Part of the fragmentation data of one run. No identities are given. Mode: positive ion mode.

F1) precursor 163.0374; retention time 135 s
95.038 (25), 95.044 (75), 95.050 (100), 95.056 (70), 95.062 (29), 95.069 (19), 103.038 (91), 105.020 (88), 107.054 (88), 120.071 (83), 134.040 (93), 136.047 (83), 151.095 (90)

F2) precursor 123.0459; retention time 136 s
113.009 (100)

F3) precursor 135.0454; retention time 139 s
100.011 (19), 100.017 (64), 100.024 (100), 100.030 (76), 100.036 (31), 100.043 (18), 100.049 (10)

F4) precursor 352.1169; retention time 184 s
105.066 (56), 106.995 (86), 107.074 (66), 111.040 (74), 113.943 (65), 118.068 (76), 125.084 (95), 130.070 (60), 130.984 (71), 132.954 (58), 136.047 (50), 136.070 (86), 160.979 (69), 164.031 (70), 168.998 (66), 173.042 (75), 203.039 (70), 214.072 (54), 217.122 (77), 230.007 (100), 236.135 (71), 247.122 (73)

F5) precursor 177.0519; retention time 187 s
103.057 (71), 106.038 (68), 149.033 (100), 151.126 (68)

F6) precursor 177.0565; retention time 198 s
117.049 (100), 130.062 (85)

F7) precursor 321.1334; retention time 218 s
98.997 (49), 99.004 (100), 99.010 (95), 99.016 (47), 107.047 (73), 113.030 (65), 121.061 (71), 123.117 (53), 130.991 (57), 131.056 (53), 134.025 (62), 135.130 (77), 136.084 (55), 141.947 (48), 145.044 (57), 157.070 (48), 163.097 (45), 186.113 (84), 199.068 (70), 224.140 (79), 235.121 (66), 304.055 (57)

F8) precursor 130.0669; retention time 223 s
128.517 (50), 128.524 (100), 128.531 (88), 128.538 (36), 128.546 (20), 128.553 (11)

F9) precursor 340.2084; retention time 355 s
152.041 (62), 169.816 (26), 177.051 (92), 220.023 (64), 228.066 (61), 265.028 (100), 281.073 (90), 294.137 (62), 294.224 (46), 320.132 (64), 321.122 (76)

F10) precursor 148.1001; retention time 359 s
111.986 (58), 111.992 (100), 111.999 (84), 112.006 (37), 112.012 (19)

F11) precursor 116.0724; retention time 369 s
112.355 (100)

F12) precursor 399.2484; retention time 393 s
119.057 (54), 120.078 (74), 123.040 (57), 133.093 (81), 161.084 (48), 176.983 (46), 199.050 (45), 199.077 (63), 204.917 (73), 220.023 (46), 237.083 (46), 254.090 (60), 263.087 (37), 319.167 (54), 322.113 (37), 395.322 (100)

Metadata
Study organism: Fungi
Acquired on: micrOTOF
Preparation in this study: Crude extracts of fungal pure cultures analysed by UPLC-HR-ESI-MS/MS on a micrOTOF instrument.
Method: UPLC-HR-ESI-MS/MS micrOTOF
Setting: root endosphere of plants, Europe
Material: crude extract of pure culture
Project: Metabolomics-based chemotaxonomy of root endophytic fungi - UPLC-HR-ESI-MS/MS dataset
